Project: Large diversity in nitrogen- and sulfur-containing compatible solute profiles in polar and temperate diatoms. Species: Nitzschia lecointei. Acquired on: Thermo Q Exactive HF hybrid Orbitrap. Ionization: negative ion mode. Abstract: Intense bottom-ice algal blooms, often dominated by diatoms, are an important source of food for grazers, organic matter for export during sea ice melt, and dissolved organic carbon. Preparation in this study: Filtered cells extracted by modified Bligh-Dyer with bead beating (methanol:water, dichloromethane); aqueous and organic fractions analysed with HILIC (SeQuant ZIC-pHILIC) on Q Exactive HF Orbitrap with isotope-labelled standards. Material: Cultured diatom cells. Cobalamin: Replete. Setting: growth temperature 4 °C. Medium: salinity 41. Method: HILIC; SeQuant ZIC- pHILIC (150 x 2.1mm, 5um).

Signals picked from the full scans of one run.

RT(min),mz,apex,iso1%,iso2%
15.72,61.011,1.5e5,-,-
15.72,225.089,1.3e5,-,-
15.73,90.009,6.0e5,-,-
15.73,130.040,5.8e5,-,-
15.73,89.013,1.8e5,-,-
15.73,133.040,1.6e5,-,-
15.73,187.062,1.4e5,-,-
15.73,161.083,1.3e5,-,-
15.73,158.046,9.9e4,-,-
15.75,148.051,6.8e5,-,-
15.75,134.035,5.4e5,-,-
15.75,105.045,5.0e5,-,-
15.75,118.040,5.0e5,-,-
15.75,123.055,4.1e5,-,-
15.75,175.062,3.9e5,-,-
15.75,149.046,3.6e5,-,-
15.75,93.008,3.4e5,-,-
15.75,162.067,3.2e5,-,-
15.75,147.067,3.1e5,-,-
15.75,198.078,2.1e5,-,-
15.75,160.051,2.1e5,-,-
15.75,202.073,2.1e5,-,-
15.75,137.035,1.9e5,-,-
15.75,190.073,1.5e5,-,-
15.75,173.046,1.5e5,-,-
15.75,113.035,1.5e5,-,-
15.75,96.056,1.4e5,-,-
15.75,112.998,1.3e5,-,-
15.76,163.062,6.8e5,-,-
15.76,122.035,5.9e5,-,-
15.76,136.051,5.9e5,-,-
15.76,66.009,5.9e5,-,-
15.76,81.045,5.5e5,-,-
15.76,150.066,5.1e5,-,-
15.76,82.040,5.0e5,-,-
15.76,107.024,4.6e5,-,-
15.76,95.024,4.6e5,-,-
15.76,124.051,4.4e5,-,-
15.76,107.043,4.3e5,-,-
15.76,111.055,3.9e5,-,-
15.76,110.035,3.6e5,-,-
15.76,186.078,3.6e5,-,-
15.76,65.997,3.6e5,-,-
15.76,121.040,3.2e5,-,-
15.76,125.035,3.1e5,-,-
15.76,108.019,3.0e5,-,-
15.76,97.040,2.8e5,-,-
15.76,84.008,2.3e5,-,-
15.76,128.034,2.0e5,-,-
15.76,67.029,2.0e5,-,-
15.76,111.019,1.9e5,-,-
15.76,94.029,1.6e5,-,-
15.76,134.071,1.5e5,-,-
15.76,152.046,1.5e5,-,-
15.76,110.043,1.0e5,-,-
15.78,61.005,2.7e5,-,-
15.79,115.075,8.9e4,-,-
15.81,60.957,2.5e5,-,-
15.81,134.981,1.1e5,-,-
15.82,72.008,1.2e5,-,-
15.82,87.044,1.1e5,-,-
15.84,60.979,3.7e5,-,-
15.84,61.004,3.1e5,-,-
15.87,227.463,1.9e5,-,-
15.87,249.970,1.2e5,-,-
15.89,61.036,3.1e5,-,-
15.90,190.974,1.4e5,-,-
15.90,283.637,8.5e4,-,-
15.92,148.952,9.0e4,-,-
15.93,60.957,3.5e5,-,-
15.93,61.998,2.0e5,-,-
15.93,73.028,1.1e5,-,-
15.96,60.869,6.2e5,-,-
15.96,202.073,1.9e5,-,-
15.96,114.935,1.6e5,-,-
15.96,206.952,1.3e5,-,-
15.96,133.984,1.1e5,-,-
15.96,228.070,9.7e4,-,-
15.98,123.901,1.4e5,-,-
16.00,101.060,1.1e5,-,-
16.01,100.039,1.3e5,-,-
16.01,111.055,1.1e5,-,-
16.03,130.040,6.2e5,-,-
16.03,61.017,5.4e5,-,-
16.03,60.978,2.7e5,-,-
16.03,175.062,2.5e5,-,-
16.03,149.046,1.7e5,-,-
16.03,88.003,1.4e5,-,-
16.03,238.949,1.4e5,-,-
16.03,93.008,1.3e5,-,-
16.03,137.035,9.8e4,-,-
16.06,95.979,1.2e5,-,-
16.06,209.009,1.2e5,-,-
16.09,96.976,8.9e4,-,-
16.11,117.018,1.5e5,-,-
16.12,60.957,3.1e5,-,-
16.14,143.107,1.7e5,-,-
16.14,87.019,1.7e5,-,-
16.15,122.035,7.2e5,-,-
16.15,148.051,7.1e5,-,-
16.15,134.035,6.6e5,-,-
16.15,81.045,6.4e5,-,-
16.15,82.040,5.9e5,-,-
16.15,107.024,5.5e5,-,-
16.15,110.035,4.9e5,-,-
16.15,95.024,4.8e5,-,-
16.15,130.040,4.8e5,-,-
16.15,97.040,4.0e5,-,-
16.15,108.019,4.0e5,-,-
16.15,65.997,3.7e5,-,-
16.15,138.066,3.5e5,-,-
16.15,149.046,3.2e5,-,-
16.15,111.055,3.0e5,-,-
16.15,137.035,2.3e5,-,-
16.15,96.056,1.9e5,-,-
16.15,237.125,1.4e5,-,-
16.17,131.035,5.7e5,-,-
16.17,171.067,4.6e5,-,-
16.17,90.009,4.5e5,-,-
16.17,159.067,4.3e5,-,-
16.17,133.051,3.9e5,-,-
16.17,61.004,2.2e5,-,-
16.17,119.024,1.9e5,-,-
16.17,187.062,1.9e5,-,-
16.17,146.035,1.9e5,-,-
16.18,118.040,4.2e5,-,-
16.18,198.078,2.3e5,-,-
16.18,119.061,1.1e5,-,-
16.20,121.051,5.9e5,-,-
16.20,105.045,5.8e5,-,-
16.20,150.066,4.7e5,-,-
16.20,123.055,4.4e5,-,-
16.20,107.043,4.0e5,-,-
16.20,61.027,2.6e5,-,-
16.20,125.035,2.0e5,-,-
16.20,133.040,1.9e5,-,-
16.20,173.083,1.9e5,-,-
16.20,144.056,1.7e5,-,-
16.20,73.028,1.4e5,-,-
16.20,91.021,1.2e5,-,-
16.20,586.307,1.1e5,-,-
16.21,201.078,1.5e5,-,-
16.23,137.940,1.6e5,-,-
16.23,72.992,1.3e5,-,-
16.25,115.039,1.3e5,-,-
16.25,133.984,1.1e5,-,-
16.25,115.075,9.9e4,-,-
16.26,61.010,1.5e5,-,-
16.28,283.637,8.4e4,-,-
16.29,249.970,1.2e5,-,-
16.29,117.018,8.9e4,-,-
16.31,89.023,1.1e5,-,-
16.32,164.046,1.4e5,-,-
16.34,227.460,2.0e5,-,-
16.34,228.070,8.8e4,-,-
16.35,60.974,1.9e5,-,-
16.37,144.056,1.6e5,-,-
16.37,191.057,9.4e4,-,-
16.39,112.998,1.4e5,-,-
16.39,94.029,1.2e5,-,-
16.40,96.056,1.2e5,-,-
16.40,146.035,1.2e5,-,-
16.43,186.078,3.1e5,-,-
16.43,133.040,1.6e5,-,-
16.43,166.062,1.4e5,-,-
16.43,116.024,1.3e5,-,-
16.43,135.055,1.2e5,-,-
16.43,108.039,1.1e5,-,-
16.43,164.082,1.0e5,-,-
16.45,205.160,5.4e5,-,-
16.45,113.023,1.1e5,-,-
16.45,173.046,1.0e5,-,-
16.48,143.107,1.2e5,-,-
16.51,225.004,1.6e5,-,-
16.53,60.869,6.0e5,-,-
16.53,214.080,2.2e5,-,-
16.53,95.979,1.5e5,-,-
16.54,216.089,9.8e4,-,-
16.56,237.125,1.3e5,-,-
16.59,206.163,9.3e4,-,-
16.64,176.932,1.3e5,-,-
16.64,72.008,1.1e5,-,-
16.65,188.954,1.5e5,-,-
16.67,171.012,1.7e5,-,-
16.67,133.040,1.5e5,-,-
16.67,143.107,1.2e5,-,-
16.70,64.000,1.9e5,-,-
16.70,134.981,1.6e5,-,-
16.70,60.974,1.3e5,-,-
16.70,228.070,1.2e5,-,-
16.71,61.027,3.5e5,-,-
16.73,61.005,2.1e5,-,-
16.73,146.024,1.0e5,-,-
16.75,68.013,7.5e5,-,-
16.75,66.009,4.3e5,-,-
16.75,177.078,2.5e5,-,-
16.75,125.035,2.1e5,-,-
16.75,88.003,1.1e5,-,-
16.75,96.056,1.0e5,-,-
16.76,175.062,4.2e5,-,-
16.76,173.083,2.0e5,-,-
16.76,166.062,1.2e5,-,-
16.76,112.998,1.2e5,-,-
16.78,61.027,2.9e5,-,-
16.81,118.040,5.7e5,-,-
16.81,119.024,2.0e5,-,-
16.81,150.030,1.4e5,-,-
16.82,73.028,1.1e5,-,-
16.84,64.000,1.5e5,-,-
16.86,66.009,5.2e5,-,-
16.86,95.024,4.8e5,-,-
16.86,107.043,4.5e5,-,-
16.86,186.078,3.6e5,-,-
16.86,108.019,3.4e5,-,-
16.86,61.006,3.4e5,-,-
16.86,90.009,3.4e5,-,-
16.86,111.019,2.6e5,-,-
16.86,173.046,2.6e5,-,-
16.86,187.062,2.3e5,-,-
16.86,146.071,2.1e5,-,-
16.86,160.051,2.0e5,-,-
16.86,227.463,2.0e5,-,-
16.86,140.046,1.9e5,-,-
16.86,164.046,1.8e5,-,-
16.86,201.078,1.6e5,-,-
16.86,133.984,1.3e5,-,-
16.87,89.013,1.5e5,-,-
16.87,113.023,1.4e5,-,-
16.87,143.107,1.0e5,-,-
16.89,165.040,1.4e5,-,-
16.89,158.072,1.1e5,-,-
16.89,123.901,8.3e4,-,-
16.92,191.019,1.2e5,-,-
16.93,87.019,1.9e5,-,-
16.93,89.023,9.0e4,-,-
16.95,130.040,6.0e5,-,-
16.95,157.051,4.9e5,-,-
16.95,124.051,3.7e5,-,-
16.95,61.027,3.0e5,-,-
16.95,190.073,2.3e5,-,-
16.95,198.078,1.6e5,-,-
16.95,60.974,1.5e5,-,-
16.96,157.123,2.1e5,-,-
17.00,214.080,2.3e5,-,-
17.00,72.992,1.4e5,-,-
17.00,272.925,1.0e5,-,-
17.01,110.035,4.6e5,-,-
17.01,116.927,3.5e5,-,-
17.01,337.907,1.8e5,-,-
17.01,100.039,1.6e5,-,-
17.01,113.035,1.5e5,-,-
17.01,99.008,1.1e5,-,-
17.01,112.039,1.0e5,-,-
17.03,98.955,1.4e5,-,-
17.03,72.008,1.4e5,-,-
17.04,172.062,2.0e5,-,-
17.04,176.932,1.5e5,-,-
17.04,198.956,1.3e5,-,-
17.04,184.062,1.1e5,-,-
17.07,131.035,6.8e5,-,-
17.07,161.045,2.7e5,-,-
17.07,173.046,2.3e5,-,-
17.07,160.051,2.1e5,-,-
17.07,164.046,1.8e5,-,-
17.07,61.037,1.6e5,-,-
17.07,146.035,1.4e5,-,-
17.07,246.930,1.1e5,-,-
17.09,60.973,1.6e5,-,-
17.11,115.003,9.0e4,-,-
17.12,84.008,1.3e5,-,-
17.14,95.979,1.0e5,-,-
17.14,141.019,8.3e4,-,-
17.15,141.001,1.6e5,-,-
17.15,115.039,1.4e5,-,-
17.15,80.011,9.3e4,-,-
17.17,61.006,1.8e5,-,-
17.17,249.970,1.3e5,-,-
17.18,89.023,1.3e5,-,-
17.20,61.017,4.3e5,-,-
17.20,60.957,3.1e5,-,-
17.22,61.036,3.0e5,-,-
17.22,117.018,1.5e5,-,-
17.23,113.023,1.2e5,-,-
17.23,280.906,1.1e5,-,-
17.23,166.054,9.7e4,-,-
17.25,61.010,1.4e5,-,-
17.25,191.019,1.3e5,-,-
17.25,146.024,8.3e4,-,-
17.26,112.998,1.1e5,-,-
17.29,213.074,2.1e5,-,-
17.29,238.949,2.0e5,-,-
17.29,198.078,1.7e5,-,-
17.29,148.952,1.1e5,-,-
17.29,134.071,1.1e5,-,-
17.31,141.019,1.3e5,-,-
17.32,61.017,7.1e5,-,-
17.32,136.051,5.8e5,-,-
17.32,130.040,4.3e5,-,-
17.32,157.051,4.2e5,-,-
17.32,66.009,3.1e5,-,-
17.32,162.067,2.6e5,-,-
17.32,111.019,2.1e5,-,-
17.32,173.083,2.0e5,-,-
17.32,119.024,1.9e5,-,-
17.32,227.459,1.8e5,-,-
17.32,146.035,1.7e5,-,-
17.32,116.024,1.6e5,-,-
17.32,133.040,1.6e5,-,-
17.32,114.055,1.2e5,-,-
17.32,174.067,1.1e5,-,-
17.32,164.046,1.1e5,-,-
17.34,189.078,3.3e5,-,-
17.34,187.062,2.8e5,-,-
17.34,65.997,2.7e5,-,-
17.34,125.035,2.7e5,-,-
17.34,61.005,2.2e5,-,-
17.34,96.056,1.7e5,-,-
17.34,133.984,1.5e5,-,-
17.34,108.039,1.4e5,-,-
17.34,133.059,1.3e5,-,-
17.34,191.057,1.2e5,-,-
17.34,110.043,1.1e5,-,-
17.36,61.010,1.6e5,-,-
17.37,61.027,2.9e5,-,-
17.37,64.000,1.6e5,-,-
17.39,60.869,5.8e5,-,-
17.39,137.940,1.0e5,-,-
17.40,61.006,1.9e5,-,-
17.42,84.008,1.2e5,-,-
17.42,100.039,1.1e5,-,-
17.43,108.056,1.3e5,-,-
17.43,91.021,1.3e5,-,-
17.43,165.077,1.0e5,-,-
17.45,123.901,1.5e5,-,-
17.47,60.957,3.1e5,-,-
17.47,72.008,1.4e5,-,-
17.48,90.009,3.3e5,-,-
17.48,180.958,2.6e5,-,-
17.48,94.029,1.4e5,-,-
17.48,117.018,1.2e5,-,-
17.48,99.008,1.2e5,-,-
17.50,133.051,3.5e5,-,-
17.50,93.008,2.9e5,-,-
17.50,114.935,1.8e5,-,-
17.50,116.024,1.4e5,-,-
17.50,216.089,1.4e5,-,-
17.50,110.043,1.1e5,-,-
17.50,135.055,9.7e4,-,-
17.51,61.027,3.3e5,-,-
17.51,176.932,1.4e5,-,-
17.53,143.107,1.4e5,-,-
17.53,228.070,9.5e4,-,-
17.56,60.869,5.8e5,-,-
17.56,146.024,9.4e4,-,-
17.58,206.952,1.9e5,-,-
17.58,148.952,1.1e5,-,-
17.58,165.040,1.0e5,-,-
17.62,156.942,2.2e5,-,-
17.64,66.009,7.2e5,-,-
17.64,108.019,4.9e5,-,-
17.64,65.997,4.1e5,-,-
17.64,119.024,1.7e5,-,-
17.65,96.969,1.2e5,-,-
17.67,202.073,1.5e5,-,-
17.67,111.008,1.1e5,-,-
17.69,61.017,6.2e5,-,-
17.69,98.035,1.3e5,-,-
17.69,127.050,1.1e5,-,-
17.69,237.125,9.8e4,-,-
17.72,95.024,5.1e5,-,-
17.72,72.992,1.7e5,-,-
17.72,113.035,1.5e5,-,-
17.72,88.003,1.5e5,-,-
17.72,112.998,1.4e5,-,-
17.72,80.011,1.4e5,-,-
17.72,123.019,1.3e5,-,-
17.72,101.060,1.2e5,-,-
17.73,111.055,2.8e5,-,-
17.73,111.019,2.1e5,-,-
17.73,137.035,2.0e5,-,-
17.73,135.055,1.5e5,-,-
17.73,188.954,1.4e5,-,-
17.75,161.083,1.2e5,-,-
17.76,60.957,2.6e5,-,-
17.76,134.071,1.6e5,-,-
17.76,166.054,1.4e5,-,-
17.78,60.869,6.0e5,-,-
17.78,146.071,2.1e5,-,-
17.78,128.034,1.5e5,-,-
17.78,150.030,1.4e5,-,-
17.80,143.107,1.3e5,-,-
17.81,108.056,1.5e5,-,-
17.83,61.027,3.0e5,-,-
17.83,60.980,2.7e5,-,-
17.83,227.462,2.0e5,-,-
17.83,84.008,1.5e5,-,-
17.83,89.023,1.1e5,-,-
17.83,228.070,1.0e5,-,-
17.86,60.974,1.2e5,-,-
17.87,61.017,4.1e5,-,-
